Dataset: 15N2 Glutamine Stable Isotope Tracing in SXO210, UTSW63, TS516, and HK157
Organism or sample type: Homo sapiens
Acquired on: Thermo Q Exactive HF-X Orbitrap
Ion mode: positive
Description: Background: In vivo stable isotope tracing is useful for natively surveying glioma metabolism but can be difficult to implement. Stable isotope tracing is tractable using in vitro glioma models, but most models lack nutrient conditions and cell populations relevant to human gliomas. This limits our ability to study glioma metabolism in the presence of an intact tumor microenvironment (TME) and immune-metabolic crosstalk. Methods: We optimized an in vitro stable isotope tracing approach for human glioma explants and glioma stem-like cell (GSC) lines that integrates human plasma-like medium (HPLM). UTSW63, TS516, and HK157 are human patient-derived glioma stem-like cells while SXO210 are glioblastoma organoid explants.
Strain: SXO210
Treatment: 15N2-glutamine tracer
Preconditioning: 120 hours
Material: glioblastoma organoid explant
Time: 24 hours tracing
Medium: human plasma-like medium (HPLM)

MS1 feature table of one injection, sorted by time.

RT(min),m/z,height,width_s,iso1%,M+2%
8.66,403.179,8.9e4,7,-,-
8.66,214.180,4.3e4,14,-,-
8.67,124.087,5.0e5,16,-,-
8.67,490.110,2.3e5,9,-,-
8.67,638.126,7.9e4,6,-,-
8.67,400.243,6.9e4,10,-,-
8.67,388.127,4.4e4,6,-,-
8.69,255.037,1.1e5,8,-,-
8.69,126.022,1.0e5,37,-,-
8.69,390.981,7.6e4,8,-,-
8.69,72.081,7.5e4,15,-,-
8.69,285.119,4.9e4,10,-,-
8.69,354.284,4.9e4,14,-,-
8.71,293.097,7.3e5,14,11,-
8.71,217.081,6.6e5,9,12,-
8.71,372.070,4.9e5,11,-,-
8.71,85.041,3.5e5,14,-,-
8.71,278.112,3.1e5,9,-,-
8.71,239.063,1.0e5,8,-,-
8.71,375.008,1.0e5,10,-,-
8.71,266.123,8.0e4,13,-,-
8.71,328.081,7.3e4,9,-,-
8.71,160.060,6.8e4,16,-,-
8.71,120.102,6.3e4,13,-,-
8.73,353.026,4.6e5,10,-,-
8.73,369.000,2.2e5,10,-,-
8.73,315.067,1.4e5,18,36,-
8.73,497.070,1.1e5,13,-,-
8.73,232.979,9.3e4,11,-,-
8.73,519.052,7.0e4,8,-,-
8.73,80.948,6.3e4,5,-,-
8.73,399.005,5.7e4,10,-,-
8.73,541.035,5.4e4,6,-,-
8.75,231.097,1.5e5,11,-,-
8.75,346.020,5.2e4,11,-,-
8.77,190.071,1.4e6,8,4,-
8.77,228.026,4.0e5,9,-,-
8.77,172.060,9.5e4,8,-,-
8.77,191.067,9.1e4,7,-,-
8.77,242.945,8.8e4,13,-,-
8.77,118.064,6.0e4,6,-,-
8.77,199.039,5.9e4,22,-,-
8.77,356.069,4.7e4,9,-,-
8.79,210.998,6.8e5,15,-,-
8.79,122.083,3.2e5,5,-,-
8.79,226.971,2.7e5,22,-,-
8.79,315.068,1.7e5,9,28,-
8.79,122.078,1.3e5,10,-,-
8.79,205.082,1.2e5,15,-,-
8.79,213.049,1.2e5,7,-,-
8.79,322.077,9.4e4,11,-,-
8.79,138.066,4.9e4,10,-,-
8.79,123.079,4.4e4,10,-,-
8.81,167.034,2.7e5,37,-,-
8.81,421.172,1.1e5,24,-,-
8.81,119.126,5.9e4,9,-,-
8.81,187.073,5.6e4,7,-,-
8.81,159.113,5.4e4,10,-,-
8.83,185.990,1.6e5,15,-,-
8.83,355.080,1.5e5,13,-,-
8.83,241.985,8.5e4,15,-,-
8.83,310.113,7.8e4,10,-,-
8.83,376.992,4.9e4,8,-,-
8.85,91.054,2.7e5,10,-,-
8.85,122.079,1.9e5,11,-,-
8.85,201.964,1.9e5,8,-,-
8.85,156.072,9.4e4,15,-,-
8.85,222.055,7.4e4,55,-,-
8.85,200.164,5.8e4,22,-,-
8.87,164.008,6.1e5,13,-,-
8.87,399.143,2.1e5,29,25,-
8.87,278.123,1.9e5,6,-,-
8.87,138.055,1.0e5,8,-,-
8.87,364.993,6.9e4,8,-,-
8.87,227.123,6.2e4,22,-,-
8.87,128.082,5.9e4,30,-,-
8.87,519.177,5.5e4,8,-,-
8.87,186.076,5.0e4,15,-,-
8.87,406.202,4.8e4,26,-,-
8.88,105.042,1.5e5,23,-,-
8.88,179.982,1.5e5,13,-,-
8.88,472.063,1.3e5,10,-,-
8.88,331.054,1.3e5,11,-,-
8.88,281.110,1.2e5,7,-,-
8.88,74.097,9.8e4,11,-,-
8.88,321.103,8.7e4,9,-,-
8.88,156.113,8.5e4,24,-,-
8.88,231.134,8.4e4,10,-,-
8.88,343.012,8.1e4,7,-,-
8.88,329.007,7.7e4,11,-,-
8.88,337.077,6.8e4,13,-,-
8.88,110.060,4.4e4,13,-,-
8.90,299.121,7.4e5,10,8,-
8.90,315.094,6.9e5,9,12,-
8.90,259.128,5.8e5,9,14,-
8.90,84.045,3.6e5,7,-,-
8.90,130.086,2.3e5,9,-,-
8.90,220.003,1.7e5,9,-,-
8.90,122.056,1.6e5,31,-,-
8.90,156.080,1.5e5,15,-,-
8.90,283.045,1.4e5,8,-,-
8.90,281.029,1.2e5,9,-,-
8.90,231.023,1.2e5,15,-,-
8.90,352.056,9.5e4,8,-,-
8.90,205.035,9.0e4,15,-,-
8.90,267.097,8.5e4,8,-,-
8.90,305.027,7.2e4,10,-,-
8.90,111.092,7.1e4,41,-,-
8.90,353.114,7.0e4,6,-,-
8.90,214.115,6.1e4,26,-,-
8.90,235.913,4.5e4,17,-,-
8.90,156.066,4.4e4,37,-,-
8.90,224.128,4.4e4,16,-,-
8.92,84.081,4.2e5,8,-,-
8.92,93.045,1.2e5,19,-,-
8.92,369.078,9.5e4,9,-,-
8.92,290.145,8.9e4,6,-,-
8.92,122.077,8.3e4,18,-,-
8.92,430.034,6.8e4,6,-,-
8.92,488.226,5.0e4,8,-,-
8.92,198.124,4.5e4,8,-,-
8.94,219.026,1.5e6,7,5,5
8.94,244.079,1.4e6,8,7,-
8.94,383.115,1.1e6,8,17,-
8.94,173.021,4.4e5,8,-,-
8.94,405.198,2.0e5,23,-,-
8.94,213.123,1.6e5,14,-,-
8.94,204.990,1.6e5,11,-,-
8.94,172.152,1.3e5,9,-,-
8.94,357.122,1.3e5,11,-,-
8.94,278.136,1.1e5,10,-,-
8.94,297.004,9.8e4,6,-,-
8.94,195.003,9.0e4,6,-,-
8.94,92.071,8.5e4,18,-,-
8.94,320.064,8.4e4,8,-,-
8.94,120.044,8.1e4,6,-,-
8.94,188.092,6.5e4,44,-,-
8.94,390.012,5.8e4,5,-,-
8.94,121.065,5.5e4,16,-,-
8.94,266.172,4.8e4,23,-,-
8.94,262.104,4.7e4,10,-,-
8.96,98.984,3.9e5,8,-,-
8.96,79.990,3.2e5,19,-,-
8.96,225.206,2.0e5,18,-,-
8.96,189.015,1.4e5,15,-,-
8.96,140.011,1.3e5,9,-,-
8.96,276.155,1.3e5,8,-,-
8.96,289.079,8.9e4,6,-,-
8.96,344.981,7.6e4,9,-,-
8.96,760.584,4.9e4,47,-,-
8.98,148.060,8.9e5,14,-,-
8.98,346.008,5.4e5,10,14,-
8.98,560.077,2.6e5,10,-,-
8.98,302.062,2.0e5,10,-,-
8.98,333.168,1.9e5,25,-,-
8.98,367.990,9.4e4,13,-,-
8.98,250.177,8.2e4,21,-,-
8.98,212.112,7.7e4,24,-,-
8.98,126.055,7.6e4,40,-,-
8.98,232.959,7.2e4,7,-,-
8.98,216.984,7.1e4,6,-,-
8.98,222.084,6.2e4,33,-,-
8.98,433.329,4.3e4,7,-,-
9.00,284.052,3.5e5,11,-,-
9.00,324.045,1.1e5,21,-,-
9.00,123.079,6.7e4,10,-,-
9.00,73.065,5.8e4,14,-,-
9.00,313.113,5.7e4,17,-,-
9.00,224.063,4.6e4,15,-,-
9.00,119.126,4.4e4,7,-,-
9.02,285.049,1.6e5,14,-,-
9.02,219.134,9.9e4,13,-,-
9.02,156.040,8.7e4,25,-,-
9.02,303.060,8.4e4,13,-,-
9.02,302.019,6.8e4,14,-,-
9.04,171.112,1.3e6,62,-,-
9.04,124.087,6.8e5,26,-,-
9.04,212.038,1.4e5,21,-,-
9.04,122.107,1.3e5,15,-,-
9.04,257.149,8.8e4,29,-,-
9.04,85.076,8.3e4,25,-,-
9.04,157.074,7.8e4,42,-,-
9.04,195.122,7.6e4,33,-,-
9.04,118.111,5.5e4,10,-,-
9.04,344.013,4.3e4,8,-,-
9.06,87.055,9.0e4,37,-,-
9.08,359.006,2.5e5,9,-,-
9.08,376.993,8.8e4,9,-,-
9.08,325.042,8.7e4,18,-,-
9.08,104.992,5.5e4,6,-,-
9.08,198.037,5.4e4,13,-,-
9.08,252.024,4.3e4,10,-,-
9.09,74.096,9.9e5,45,5,-
9.09,122.077,7.7e4,23,-,-
9.09,388.127,6.5e4,10,-,-
9.09,349.117,5.7e4,20,-,-
9.09,384.220,5.1e4,15,-,-
9.11,263.123,6.9e5,9,10,-
9.11,355.010,5.8e5,11,14,60
9.11,335.072,2.1e5,8,-,-
9.11,212.088,1.6e5,6,-,-
9.11,122.073,7.0e4,36,-,-
9.11,156.113,6.9e4,67,-,-
9.11,378.989,6.2e4,8,-,-
9.11,252.144,5.3e4,31,-,-
9.13,91.054,2.6e5,26,-,-
9.13,212.078,4.6e4,91,-,-
9.15,132.065,1.4e5,11,-,-
9.15,393.978,1.2e5,11,-,-
9.15,212.112,6.7e4,18,-,-
9.15,112.076,6.7e4,10,-,-
9.15,113.047,6.6e4,9,-,-
9.15,122.088,5.4e4,50,-,-
9.15,403.183,5.4e4,14,-,-
9.15,386.153,5.1e4,35,-,-
9.17,371.996,8.3e5,9,11,-
9.17,349.017,7.5e5,10,-,-
9.17,214.968,3.0e5,11,-,-
9.17,609.084,1.6e5,10,21,-
9.17,520.012,1.5e5,6,-,-
9.17,351.012,1.5e5,11,-,-
9.17,324.059,1.3e5,10,-,-
9.17,620.098,1.3e5,13,-,-
9.17,541.994,1.2e5,6,-,-
9.17,409.952,1.2e5,9,-,-
9.17,212.085,9.2e4,15,-,-
9.17,192.987,8.0e4,9,-,-
9.17,405.008,6.7e4,6,-,-
9.17,212.070,6.6e4,20,-,-
9.17,563.976,6.5e4,9,-,-
9.17,168.069,5.9e4,41,-,-
9.17,246.917,5.8e4,10,-,-
9.17,116.107,5.7e4,24,-,-
9.17,519.178,4.5e4,11,-,-
9.17,653.050,4.4e4,9,-,-
9.17,579.950,4.3e4,7,-,-
9.19,98.984,6.2e5,9,-,-
9.19,331.053,5.5e5,7,8,8
9.19,387.970,3.3e5,10,-,-
9.19,190.011,2.3e5,9,-,-
9.19,212.089,2.1e5,9,-,-
9.19,85.041,1.7e5,11,-,-
9.19,212.153,1.7e5,10,-,-
9.19,204.086,1.5e5,11,-,-
9.19,138.055,1.4e5,9,-,-
9.19,384.966,1.3e5,6,-,-
9.19,172.133,1.2e5,7,-,-
9.19,148.097,1.1e5,11,-,-
9.19,217.082,1.1e5,8,-,-
9.19,194.084,1.0e5,21,-,-
9.19,112.050,1.0e5,20,-,-
9.19,248.982,1.0e5,7,-,-
9.19,212.039,1.0e5,13,-,-
9.19,308.920,9.6e4,9,-,-
9.19,140.011,9.3e4,7,-,-
9.19,195.122,8.1e4,9,-,-
9.19,447.066,8.0e4,6,-,-
9.19,114.055,7.5e4,14,-,-
9.19,235.092,7.5e4,8,-,-
9.19,270.148,7.2e4,10,-,-
9.19,426.991,6.7e4,9,-,-
9.19,218.009,6.0e4,7,-,-
9.19,78.769,5.7e4,5,-,-
9.19,139.052,5.3e4,6,-,-
9.21,168.029,6.3e5,32,-,-
9.21,171.005,1.8e5,7,-,-
9.21,225.205,1.7e5,22,-,-
9.21,160.060,1.6e5,6,-,-
9.21,177.087,1.3e5,76,-,-
9.21,122.106,1.2e5,37,-,-
9.21,205.985,1.1e5,25,-,-
9.21,188.032,9.8e4,7,-,-
9.21,311.995,9.1e4,18,-,-
9.21,306.025,8.7e4,7,-,-
9.21,199.039,7.2e4,18,-,-
9.21,270.964,6.9e4,7,-,-
9.21,154.044,6.8e4,32,-,-
9.21,119.126,6.3e4,5,-,-
9.21,264.090,6.1e4,30,-,-
9.21,143.081,4.5e4,15,-,-
9.21,262.103,4.4e4,10,-,-
9.21,138.066,4.3e4,11,-,-
9.23,608.087,2.8e5,9,-,-
9.23,230.942,2.3e5,10,-,-
9.23,213.093,7.0e4,21,-,-
9.23,170.117,5.7e4,54,-,-
9.23,422.922,5.6e4,7,-,-
9.23,310.096,5.2e4,37,-,-
9.23,400.940,5.2e4,6,-,-
9.23,100.021,4.9e4,15,-,-
9.25,122.079,1.3e5,15,-,-
9.25,630.069,1.1e5,11,60,-
9.25,186.076,9.3e4,15,-,-
9.25,252.925,8.2e4,9,-,-
9.25,370.999,6.8e4,9,-,-
9.25,205.083,5.7e4,6,-,-
9.25,359.027,4.8e4,58,-,-
9.25,190.071,4.5e4,11,-,-
9.27,291.154,1.9e5,10,-,-
9.27,338.076,5.9e4,9,-,-
9.27,235.913,4.3e4,37,-,-
9.29,170.096,6.7e4,26,-,-
9.29,352.054,5.7e4,10,-,-
9.29,208.990,4.6e4,25,-,-
9.32,428.035,3.6e5,12,-,-
9.32,137.046,1.6e5,14,-,-
9.32,450.017,6.7e4,8,-,-
9.34,212.100,3.4e5,16,-,-
9.34,349.053,1.4e5,10,-,-
9.34,95.085,1.1e5,25,-,-
9.34,253.008,9.4e4,12,-,-
9.34,97.076,8.3e4,14,-,-
9.34,465.142,7.9e4,23,-,-
9.34,212.106,7.6e4,24,-,-
9.34,229.199,4.8e4,12,-,-
9.34,231.026,4.4e4,7,-,-
9.38,74.060,6.2e5,43,-,-
9.38,122.057,1.2e5,22,-,-
9.38,366.027,5.2e4,33,-,-
9.38,241.154,4.7e4,25,-,-
9.40,171.149,1.3e6,48,-,-
9.40,97.028,2.6e5,13,-,-
9.40,291.129,1.3e5,8,-,-
9.40,85.041,1.2e5,16,-,-
9.40,158.922,1.2e5,21,-,-
9.40,360.995,9.4e4,13,-,-
9.40,107.089,7.7e4,12,-,-
9.40,284.221,6.8e4,22,-,-
9.40,75.057,5.8e4,12,-,-
9.40,228.089,5.6e4,78,-,-
9.40,179.063,5.4e4,15,-,-
9.40,370.120,5.2e4,12,-,-
9.40,290.964,5.2e4,7,-,-
9.40,99.044,5.2e4,14,-,-
9.42,124.087,6.2e5,23,-,-
9.42,263.087,5.1e5,16,-,-
9.42,278.063,2.7e5,13,-,-
9.42,298.992,1.8e5,15,-,-
9.42,142.948,1.6e5,28,-,-
9.42,301.042,1.3e5,29,-,-
9.42,122.107,9.8e4,20,-,-
9.42,85.028,8.8e4,18,-,-
9.42,260.052,5.1e4,12,-,-
9.42,101.060,4.9e4,12,-,-
9.44,155.081,5.5e4,84,-,-
9.44,213.094,5.4e4,32,-,-
9.44,284.021,4.6e4,12,-,-
9.44,432.279,4.4e4,22,-,-
9.46,109.028,1.1e6,10,6,-
9.46,349.006,1.9e5,13,-,-
9.46,305.000,1.9e5,16,-,-
9.46,305.017,9.8e4,12,-,-
9.46,81.034,8.5e4,10,-,-
9.46,156.073,7.9e4,8,-,-
9.46,245.113,6.4e4,18,-,-
9.46,156.041,6.1e4,35,-,-
9.46,266.151,5.2e4,14,-,-
9.46,138.066,5.1e4,76,-,-
9.46,169.032,5.1e4,26,-,-
9.48,242.642,4.1e5,15,-,-
9.48,212.098,3.5e5,17,-,-
9.48,212.101,2.8e5,58,-,-
9.48,484.275,8.0e4,12,-,-
9.48,386.153,8.0e4,12,-,-
9.48,194.084,7.3e4,16,-,-
9.48,382.977,7.1e4,8,-,-
9.48,286.073,5.2e4,9,-,-
9.48,386.992,4.3e4,8,-,-
9.48,176.091,4.3e4,13,-,-
9.50,320.974,1.7e5,16,-,-
9.50,236.899,6.4e4,8,-,-
9.50,139.112,4.9e4,14,-,-
9.50,336.948,4.8e4,14,-,-
9.50,204.044,4.3e4,24,-,-
9.52,243.026,1.2e6,9,6,-
9.52,283.018,7.0e5,14,-,-
9.52,261.036,4.5e5,10,-,-
9.52,225.015,1.4e5,10,-,-
9.52,208.117,6.3e4,16,-,-
9.52,104.992,6.2e4,15,-,-
9.52,121.065,4.9e4,12,-,-
9.54,285.068,2.5e5,29,-,-
9.55,181.028,4.7e5,16,7,-
9.55,219.005,3.0e5,9,-,-
9.55,313.028,1.9e5,9,-,-
9.55,225.203,1.4e5,16,-,-
9.55,159.076,1.1e5,9,-,-
9.55,180.904,7.6e4,21,-,-
9.55,142.097,7.5e4,53,-,-
9.55,224.128,7.3e4,25,-,-
9.55,222.083,6.3e4,18,-,-
9.55,329.003,5.6e4,10,-,-
9.57,273.036,2.5e5,10,-,-
9.57,237.015,1.5e5,9,-,-
9.57,243.143,9.0e4,16,-,-
9.57,164.930,7.6e4,29,-,-
9.57,94.065,4.8e4,21,-,-
9.57,244.129,4.7e4,22,-,-
9.59,171.113,1.1e6,45,-,-
9.59,89.071,1.9e5,88,-,-
